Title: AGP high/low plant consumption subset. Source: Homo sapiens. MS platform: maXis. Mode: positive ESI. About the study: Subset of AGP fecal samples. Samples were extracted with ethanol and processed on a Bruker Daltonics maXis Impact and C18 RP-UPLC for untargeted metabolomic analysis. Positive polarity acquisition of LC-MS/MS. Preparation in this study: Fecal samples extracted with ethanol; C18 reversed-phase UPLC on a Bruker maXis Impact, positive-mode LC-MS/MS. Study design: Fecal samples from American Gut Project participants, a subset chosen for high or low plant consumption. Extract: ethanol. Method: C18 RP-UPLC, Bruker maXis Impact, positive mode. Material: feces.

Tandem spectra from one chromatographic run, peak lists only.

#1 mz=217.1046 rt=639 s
99.043 = 11
114.968 = 13
128.949 = 15
130.997 = 20
142.960 = 11
146.963 = 10
151.936 = 12
153.957 = 25
159.969 = 10
173.003 = 20
183.022 = 17
189.140 = 17
193.971 = 15
196.904 = 11
204.953 = 15
212.957 = 14
217.105 = 100

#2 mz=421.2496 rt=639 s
140.998 = 22
151.002 = 13
171.137 = 14
239.075 = 12
245.829 = 12
262.079 = 14
268.865 = 14
277.115 = 13
335.165 = 35
351.188 = 12
355.195 = 76
356.194 = 12
357.207 = 100
358.219 = 14
373.224 = 27
375.220 = 94
376.223 = 29
393.227 = 13

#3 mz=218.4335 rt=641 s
87.043 = 25
113.961 = 27
131.972 = 29
132.984 = 46
135.113 = 23
147.970 = 81
149.999 = 39
153.955 = 35
166.946 = 35
167.025 = 23
171.004 = 33
175.992 = 36
176.985 = 100
193.975 = 20
194.975 = 37
194.992 = 58
207.871 = 29

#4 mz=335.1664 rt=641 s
149.984 = 15
166.978 = 23
180.897 = 18
191.067 = 15
202.872 = 16
208.881 = 15
226.891 = 35
254.890 = 15
271.862 = 21
281.869 = 20
283.887 = 15
286.882 = 16
289.879 = 20
291.123 = 24
309.136 = 16
309.869 = 15
333.149 = 57
335.169 = 100

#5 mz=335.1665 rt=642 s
95.082 = 8
179.859 = 7
202.011 = 8
203.004 = 8
205.866 = 8
242.071 = 11
253.880 = 12
277.016 = 8
282.906 = 8
285.099 = 8
289.876 = 8
291.103 = 9
294.952 = 9
297.105 = 8
299.032 = 8
313.151 = 8
333.158 = 34
335.167 = 100

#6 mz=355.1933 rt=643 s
112.966 = 12
150.976 = 13
170.926 = 13
213.039 = 14
225.848 = 14
269.867 = 12
291.865 = 13
306.861 = 22
313.843 = 23
329.858 = 20
331.149 = 13
331.856 = 100
333.852 = 23
334.165 = 13
348.205 = 14
353.186 = 27
353.227 = 19
355.191 = 45

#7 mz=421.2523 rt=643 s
116.965 = 26
128.999 = 19
139.967 = 20
146.988 = 24
149.022 = 24
155.990 = 19
159.008 = 20
165.039 = 24
200.028 = 29
285.110 = 19
337.185 = 54
355.192 = 81
356.201 = 33
357.211 = 29
373.219 = 23
375.224 = 100
393.230 = 37
412.456 = 18

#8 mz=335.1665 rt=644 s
166.996 = 7
171.880 = 7
190.870 = 7
194.088 = 9
212.081 = 7
226.889 = 13
264.877 = 8
271.850 = 12
276.877 = 8
283.886 = 15
288.047 = 8
290.990 = 7
296.369 = 8
297.880 = 8
309.873 = 10
331.146 = 9
333.154 = 25
335.166 = 100

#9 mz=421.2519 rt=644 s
140.998 = 30
151.994 = 19
164.998 = 56
165.974 = 20
240.063 = 20
241.060 = 20
299.131 = 31
305.886 = 21
331.216 = 37
335.163 = 33
352.180 = 26
353.175 = 23
355.198 = 75
357.205 = 77
375.222 = 100
384.986 = 21
393.222 = 53
397.781 = 23

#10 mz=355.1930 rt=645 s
188.012 = 16
241.859 = 17
250.947 = 14
256.883 = 16
258.910 = 16
285.068 = 13
286.847 = 15
291.862 = 21
301.873 = 20
313.846 = 12
328.161 = 14
328.832 = 17
331.096 = 20
331.858 = 100
333.855 = 18
353.196 = 41
353.273 = 15
355.190 = 45

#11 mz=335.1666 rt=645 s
95.083 = 15
180.886 = 17
206.997 = 22
213.014 = 18
215.032 = 17
226.892 = 15
227.045 = 16
240.834 = 16
246.866 = 14
254.864 = 15
255.060 = 26
282.883 = 53
286.877 = 17
289.876 = 23
290.255 = 14
292.895 = 15
333.150 = 52
335.164 = 100

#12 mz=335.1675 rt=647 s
111.980 = 20
146.990 = 16
148.989 = 39
150.994 = 16
157.999 = 16
163.014 = 35
178.982 = 22
180.890 = 27
211.012 = 17
219.876 = 26
226.889 = 44
227.195 = 33
241.058 = 17
273.860 = 16
282.884 = 38
301.264 = 25
333.154 = 30
335.168 = 100
